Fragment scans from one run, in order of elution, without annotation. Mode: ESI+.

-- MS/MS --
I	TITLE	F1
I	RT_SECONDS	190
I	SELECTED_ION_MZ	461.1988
m/z (Th)|Abundance
70.0665|2
86.0952|4
102.0899|2
110.0713|6
120.0801|3
129.1022|7
136.0757|2
428.8506|3
459.1846|13
461.1983|100

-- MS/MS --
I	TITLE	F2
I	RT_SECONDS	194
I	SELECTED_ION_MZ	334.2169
m/z (Th)|Abundance
86.0615|8
98.0614|12
124.0775|69
125.0795|6
136.0639|21
148.0654|9
164.1090|100
165.1121|18
204.1289|10
209.1317|7
269.9253|5
290.9012|5
294.9215|18
312.9283|11

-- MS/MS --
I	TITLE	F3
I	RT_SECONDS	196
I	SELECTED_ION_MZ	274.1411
m/z (Th)|Abundance
103.0550|13
110.0726|35
120.0820|50
121.0865|5
156.0784|8
162.1064|5
166.0631|6
198.9318|13
216.9451|10
232.9360|5
234.9549|100
235.1258|5
235.9540|10
252.9653|39

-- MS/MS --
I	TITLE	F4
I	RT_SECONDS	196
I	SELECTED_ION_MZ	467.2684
m/z (Th)|Abundance
110.0713|3
120.0829|3
129.1036|3
190.1269|3
299.1446|2
330.8820|2
352.8642|2
370.8871|3
382.2161|38
383.2133|7
446.8672|3
447.8500|2
465.2447|3
467.2696|100

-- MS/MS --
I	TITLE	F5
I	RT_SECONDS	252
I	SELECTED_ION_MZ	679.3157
m/z (Th)|Abundance
86.0959|4
120.0812|4
129.1023|3
216.1007|3
584.1021|3
679.3144|100

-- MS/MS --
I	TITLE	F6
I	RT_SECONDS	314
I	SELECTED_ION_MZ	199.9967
m/z (Th)|Abundance
138.9641|3
140.9597|15
156.9644|10
158.9709|34
168.9657|7
174.9757|28
175.9743|4
176.9811|100
177.9828|4
178.9780|4
192.9814|7
194.9917|45
199.9951|5

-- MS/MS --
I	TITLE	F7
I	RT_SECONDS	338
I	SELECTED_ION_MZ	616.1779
m/z (Th)|Abundance
498.1489|1
540.0082|1
555.1688|2
556.1689|1
557.1646|31
558.1661|11
559.1691|2
614.1824|7
616.1774|100

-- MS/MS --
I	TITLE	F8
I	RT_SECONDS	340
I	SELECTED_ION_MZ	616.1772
m/z (Th)|Abundance
498.1507|1
543.1501|1
555.1696|2
556.1724|1
557.1641|30
558.1666|12
559.1699|2
614.1813|8
616.1776|100

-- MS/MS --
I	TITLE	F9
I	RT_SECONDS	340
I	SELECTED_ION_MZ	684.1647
m/z (Th)|Abundance
498.1477|7
521.1396|53
522.1440|24
539.1483|7
579.1451|6
594.1702|47
595.1736|21
612.1759|15
613.1864|5
638.1586|8
654.1777|6
656.1683|100
657.1750|47
658.1749|8

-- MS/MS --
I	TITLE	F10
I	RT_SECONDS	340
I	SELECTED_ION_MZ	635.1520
m/z (Th)|Abundance
557.1643|15
558.1664|4
573.1582|5
574.1710|3
604.1707|4
614.1761|7
615.1937|3
616.0944|6
616.1771|100
617.1801|51
618.1834|11
632.1745|14
633.1791|15
635.1555|6

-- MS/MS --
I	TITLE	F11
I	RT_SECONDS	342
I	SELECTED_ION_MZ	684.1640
m/z (Th)|Abundance
437.1960|18
438.1977|7
519.1486|7
521.1396|54
522.1425|27
539.1487|8
594.1685|53
595.1700|25
612.1777|13
638.1568|8
654.1757|10
656.1703|100
657.1713|50
658.1762|8

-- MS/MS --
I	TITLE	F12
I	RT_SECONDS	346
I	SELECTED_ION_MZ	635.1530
m/z (Th)|Abundance
437.1858|3
557.1666|12
558.1601|4
614.1800|9
616.1774|100
617.1775|47
618.1781|11
619.1679|6
628.1440|3
631.1378|3
632.1754|14
633.1753|16
635.1539|5

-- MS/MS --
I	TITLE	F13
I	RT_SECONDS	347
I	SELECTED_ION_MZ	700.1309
m/z (Th)|Abundance
437.1971|13
644.0123|7
654.1252|9
660.1636|5
663.1274|8
663.6257|7
670.1299|7
672.1339|100
673.1348|47
674.1471|10
688.1498|6
690.1443|85
691.1461|31
692.1549|6

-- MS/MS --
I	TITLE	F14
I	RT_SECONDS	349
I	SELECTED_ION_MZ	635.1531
m/z (Th)|Abundance
437.1935|10
557.1616|14
558.1675|5
614.1782|6
616.0770|5
616.1757|100
617.1797|48
618.1833|15
619.1943|7
631.1371|5
632.1740|15
633.1757|17
635.1459|7

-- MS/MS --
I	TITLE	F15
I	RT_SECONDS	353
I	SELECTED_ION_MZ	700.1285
m/z (Th)|Abundance
632.1775|9
644.0145|5
654.1279|5
663.1308|8
663.6351|9
672.1349|100
673.1417|40
674.1395|10
688.1489|4
690.0491|4
690.1453|87
691.0856|4
691.1436|39
692.1478|6

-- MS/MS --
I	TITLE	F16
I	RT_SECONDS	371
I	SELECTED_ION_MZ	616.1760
m/z (Th)|Abundance
393.9734|1
475.9908|1
477.9932|1
498.1516|1
540.0137|2
555.1656|2
557.1651|26
558.0165|1
558.1652|10
559.1638|2
572.1512|3
573.1501|1
614.1774|6
616.1778|100

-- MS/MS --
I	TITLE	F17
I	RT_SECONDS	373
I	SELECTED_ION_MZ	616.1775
m/z (Th)|Abundance
466.2134|1
498.1488|1
540.0007|2
555.1632|2
556.1701|1
557.0859|1
557.1633|29
558.0125|1
558.1658|11
559.1757|2
572.1581|3
573.1532|1
614.1826|9
616.1774|100

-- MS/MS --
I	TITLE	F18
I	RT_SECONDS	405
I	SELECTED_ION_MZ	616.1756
m/z (Th)|Abundance
331.9586|3
351.9582|3
393.9657|4
411.9797|3
455.9805|6
475.9909|7
477.9935|7
540.0083|14
542.7766|4
557.1624|37
558.0167|9
558.1662|11
614.1731|7
616.1780|100

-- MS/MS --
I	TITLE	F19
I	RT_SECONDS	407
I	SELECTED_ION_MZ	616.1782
m/z (Th)|Abundance
333.9515|5
413.9754|4
415.9701|4
433.2956|5
456.0010|6
475.9939|5
477.9875|8
540.0107|20
555.1597|4
557.1636|38
558.0145|7
558.1727|12
614.1786|6
616.1763|100

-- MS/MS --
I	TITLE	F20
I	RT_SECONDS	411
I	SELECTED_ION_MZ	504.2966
m/z (Th)|Abundance
102.0922|12
146.9735|2
222.0423|2
283.2641|100
284.2684|24
380.3120|8
504.2984|26

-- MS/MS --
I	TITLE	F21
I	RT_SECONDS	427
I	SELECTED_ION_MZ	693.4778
m/z (Th)|Abundance
184.0742|54
491.3028|5
693.4755|100

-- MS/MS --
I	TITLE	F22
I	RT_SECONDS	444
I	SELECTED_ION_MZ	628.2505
m/z (Th)|Abundance
311.2946|100
312.3013|19
341.2400|7
359.2458|15
424.3087|9
504.2705|47
505.2707|15
506.2715|6
522.2801|17
523.2873|4
532.3332|18
533.3393|7
625.0342|5
628.2454|12

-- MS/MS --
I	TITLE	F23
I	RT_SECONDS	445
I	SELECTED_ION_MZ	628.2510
m/z (Th)|Abundance
311.2940|100
312.2963|20
341.2379|13
359.2477|13
360.2497|7
424.3123|7
425.3168|6
504.2693|39
505.2690|20
522.2794|15
523.2803|6
532.3298|22
625.0376|7
628.2474|11

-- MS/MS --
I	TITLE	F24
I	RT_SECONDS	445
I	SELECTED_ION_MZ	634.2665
m/z (Th)|Abundance
142.9378|3
184.0735|3
204.0305|15
311.2944|100
312.2990|20
368.3530|19
369.3558|5
510.2829|32
511.2865|11
512.2828|3
634.2672|38

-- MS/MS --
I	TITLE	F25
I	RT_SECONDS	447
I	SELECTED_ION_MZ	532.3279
m/z (Th)|Abundance
102.0918|15
142.0858|6
311.2950|100
312.2996|29
408.3476|10
532.3309|45

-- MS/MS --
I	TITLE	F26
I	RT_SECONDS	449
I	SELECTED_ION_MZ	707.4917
m/z (Th)|Abundance
184.0740|43
185.0752|5
311.2920|19
312.3025|8
504.2669|9
628.2475|8
707.4925|100

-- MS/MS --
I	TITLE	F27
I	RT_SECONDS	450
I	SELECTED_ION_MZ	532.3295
m/z (Th)|Abundance
102.0913|11
142.0841|3
146.9717|2
311.2949|100
312.2995|24
313.3034|3
408.3449|7
532.3297|43

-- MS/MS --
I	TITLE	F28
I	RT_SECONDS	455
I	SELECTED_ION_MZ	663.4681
m/z (Th)|Abundance
184.0747|14
504.2885|4
663.4675|100

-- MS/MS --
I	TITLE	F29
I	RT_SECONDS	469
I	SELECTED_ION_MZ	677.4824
m/z (Th)|Abundance
184.0486|2
184.0735|24
677.4826|100

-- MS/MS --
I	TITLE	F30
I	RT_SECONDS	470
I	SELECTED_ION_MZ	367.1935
m/z (Th)|Abundance
98.9769|5
123.0181|5
227.0579|8
255.0896|5
367.1950|100

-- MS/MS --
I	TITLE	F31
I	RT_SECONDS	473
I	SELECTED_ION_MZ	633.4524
m/z (Th)|Abundance
311.2960|12
510.2815|6
567.2725|5
633.4533|100

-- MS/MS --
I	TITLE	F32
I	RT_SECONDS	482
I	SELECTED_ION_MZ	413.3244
m/z (Th)|Abundance
125.0022|3
163.0144|3
319.1873|2
337.2054|10
338.2021|2
339.2179|3
345.2056|4
355.2084|4
359.2523|3
369.2122|5
413.3228|100

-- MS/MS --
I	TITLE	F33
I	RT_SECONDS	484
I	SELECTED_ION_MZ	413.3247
m/z (Th)|Abundance
184.0755|4
216.9804|3
337.2046|14
338.2080|3
339.2197|4
357.2301|3
413.3253|100

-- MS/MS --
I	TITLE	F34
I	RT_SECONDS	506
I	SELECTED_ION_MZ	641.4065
m/z (Th)|Abundance
184.0741|4
255.2355|3
283.2644|12
311.2972|4
339.2216|2
362.2627|3
371.2664|3
380.7740|3
460.8201|3
639.3932|21
641.4095|100

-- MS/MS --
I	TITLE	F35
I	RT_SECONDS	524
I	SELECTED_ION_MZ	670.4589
m/z (Th)|Abundance
226.9527|3
283.2640|22
284.2677|6
311.2958|23
312.2912|4
490.8231|4
668.6180|9
670.4585|100

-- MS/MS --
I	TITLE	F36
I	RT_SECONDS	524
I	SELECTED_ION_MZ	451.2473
m/z (Th)|Abundance
198.9663|19
451.2475|100

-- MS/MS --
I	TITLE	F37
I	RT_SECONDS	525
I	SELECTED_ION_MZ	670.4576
m/z (Th)|Abundance
184.0760|4
283.2332|4
283.2641|27
284.2675|4
311.2977|20
312.2995|7
668.6180|8
670.4600|100

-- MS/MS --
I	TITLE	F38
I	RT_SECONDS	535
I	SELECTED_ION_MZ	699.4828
m/z (Th)|Abundance
158.9641|3
184.0739|64
226.9515|9
311.2946|8
339.2933|15
561.5305|4
699.4792|100

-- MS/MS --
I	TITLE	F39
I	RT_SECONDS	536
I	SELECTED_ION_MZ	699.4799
m/z (Th)|Abundance
158.9646|4
184.0732|45
226.9550|8
279.2705|2
311.2961|5
312.2990|4
313.2763|2
339.2914|8
389.2570|2
447.2924|2
696.6449|3
699.4790|100

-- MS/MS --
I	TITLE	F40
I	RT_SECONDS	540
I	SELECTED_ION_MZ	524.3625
m/z (Th)|Abundance
184.8906|4
252.8729|4
522.5981|20
524.3620|100

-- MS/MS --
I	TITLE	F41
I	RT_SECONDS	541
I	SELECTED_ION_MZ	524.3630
m/z (Th)|Abundance
184.8880|5
322.8641|5
522.6000|18
524.3625|100

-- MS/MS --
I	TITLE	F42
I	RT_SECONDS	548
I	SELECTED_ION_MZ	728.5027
m/z (Th)|Abundance
146.9831|6
184.0738|45
337.2747|4
339.2882|12
340.2947|3
362.2816|7
542.4970|4
585.5240|4
668.4993|4
725.5529|5
725.8329|5
726.1650|3
726.5073|3
728.5023|100

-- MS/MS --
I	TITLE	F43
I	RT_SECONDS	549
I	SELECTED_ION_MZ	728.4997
m/z (Th)|Abundance
146.9814|5
184.0743|42
185.0751|4
339.2900|14
340.2927|4
361.2750|4
362.2776|4
523.4792|3
544.5112|4
585.5178|4
666.4937|3
668.5043|3
725.5561|3
728.4977|100

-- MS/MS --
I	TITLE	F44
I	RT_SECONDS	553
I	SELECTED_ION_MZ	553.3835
m/z (Th)|Abundance
158.9646|2
226.9496|1
550.6300|7
551.6339|4
553.3851|100

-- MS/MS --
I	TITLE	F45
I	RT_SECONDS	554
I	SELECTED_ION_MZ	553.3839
m/z (Th)|Abundance
216.9243|2
226.9544|2
330.8865|1
550.6284|7
551.6367|3
553.3826|100

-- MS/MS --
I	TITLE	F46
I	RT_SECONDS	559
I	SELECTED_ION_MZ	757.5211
m/z (Th)|Abundance
86.0968|3
146.9831|13
184.0346|2
184.0737|100
185.0829|2
226.9514|4
551.5033|3
571.4739|2
573.4844|4
697.4753|4
698.4778|2
754.5381|4
757.5214|49

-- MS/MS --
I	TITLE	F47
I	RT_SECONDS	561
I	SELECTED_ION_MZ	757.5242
m/z (Th)|Abundance
146.9816|21
184.0741|100
185.0768|5
226.9508|4
551.5076|5
552.5069|4
571.4695|4
573.4831|3
695.4649|3
697.4732|7
698.4810|3
754.5385|4
755.5486|3
757.5222|94

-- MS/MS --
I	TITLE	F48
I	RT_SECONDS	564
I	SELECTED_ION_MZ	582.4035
m/z (Th)|Abundance
158.9649|9
184.8893|2
226.9513|2
240.9166|6
302.8594|3
308.9124|6
330.8887|7
348.9004|3
582.4041|100

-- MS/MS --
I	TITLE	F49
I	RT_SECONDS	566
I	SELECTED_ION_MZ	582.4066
m/z (Th)|Abundance
158.9559|1
226.9519|1
240.9193|3
242.9204|1
252.8755|1
308.9040|1
330.8901|3
348.8964|1
352.8220|1
582.4052|100

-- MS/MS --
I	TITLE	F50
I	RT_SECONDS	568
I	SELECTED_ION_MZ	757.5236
m/z (Th)|Abundance
146.9823|24
184.0742|100
185.0767|4
549.4891|3
551.5040|6
571.4686|4
573.4843|8
695.4609|6
696.4713|4
697.4756|13
698.4831|3
754.5344|4
755.5396|5
757.5242|26

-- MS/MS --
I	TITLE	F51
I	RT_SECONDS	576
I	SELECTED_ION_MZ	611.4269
m/z (Th)|Abundance
255.2313|3
362.8217|3
452.8059|4
611.4268|100

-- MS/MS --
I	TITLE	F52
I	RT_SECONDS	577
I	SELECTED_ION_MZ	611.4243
m/z (Th)|Abundance
200.9489|2
362.8267|2
609.4630|1
611.4265|100

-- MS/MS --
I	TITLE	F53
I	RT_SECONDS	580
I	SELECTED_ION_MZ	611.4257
m/z (Th)|Abundance
184.0743|1
200.9508|1
362.8292|1
384.8090|1
611.4272|100

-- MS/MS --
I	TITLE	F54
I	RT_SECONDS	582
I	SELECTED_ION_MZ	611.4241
m/z (Th)|Abundance
200.9519|1
362.8198|1
611.4263|100

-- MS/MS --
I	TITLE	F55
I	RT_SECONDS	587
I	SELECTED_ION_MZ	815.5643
m/z (Th)|Abundance
125.0015|2
164.0086|2
184.0741|44
185.0772|5
207.9977|6
226.9525|1
447.2939|2
605.5490|2
627.5412|3
774.5026|2
812.5168|11
812.6024|2
813.5256|7
815.5636|100

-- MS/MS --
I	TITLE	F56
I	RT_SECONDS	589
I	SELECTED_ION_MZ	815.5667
m/z (Th)|Abundance
120.9637|2
125.0032|1
184.0739|35
185.0775|3
186.0808|2
207.9984|7
265.9644|1
341.3050|2
627.5333|3
628.5386|2
812.5214|14
813.5297|5
815.5638|100

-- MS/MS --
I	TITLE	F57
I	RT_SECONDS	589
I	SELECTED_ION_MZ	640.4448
m/z (Th)|Abundance
129.9893|3
226.9513|6
283.2644|6
311.2942|4
322.8693|3
615.0873|3
615.4160|3
638.7556|7
640.4483|100

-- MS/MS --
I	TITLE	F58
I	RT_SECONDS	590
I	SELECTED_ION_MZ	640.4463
m/z (Th)|Abundance
158.9633|1
216.9254|1
226.9462|1
240.9223|1
255.2323|2
283.2625|2
284.2613|1
311.2921|1
362.8652|1
390.8520|1
458.8418|1
614.7535|1
638.7604|2
640.4479|100

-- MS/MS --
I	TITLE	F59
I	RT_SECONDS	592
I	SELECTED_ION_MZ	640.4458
m/z (Th)|Abundance
173.1517|1
197.9701|1
214.1531|1
226.9516|1
255.2299|1
265.9688|1
283.2626|2
311.2947|1
390.8549|1
430.8447|1
614.7520|1
640.4476|100

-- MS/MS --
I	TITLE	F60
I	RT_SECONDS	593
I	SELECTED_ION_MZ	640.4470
m/z (Th)|Abundance
129.9871|1
173.1548|1
226.9509|1
265.9594|1
283.2610|2
390.8440|1
640.4470|100

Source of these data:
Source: Mus musculus
Instrument: impact
Preparation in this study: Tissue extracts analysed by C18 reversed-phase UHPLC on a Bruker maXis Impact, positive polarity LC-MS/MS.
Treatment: Candida colonization
Material: vagina
Method: C18 RP-UHPLC positive maXis Impact
Repository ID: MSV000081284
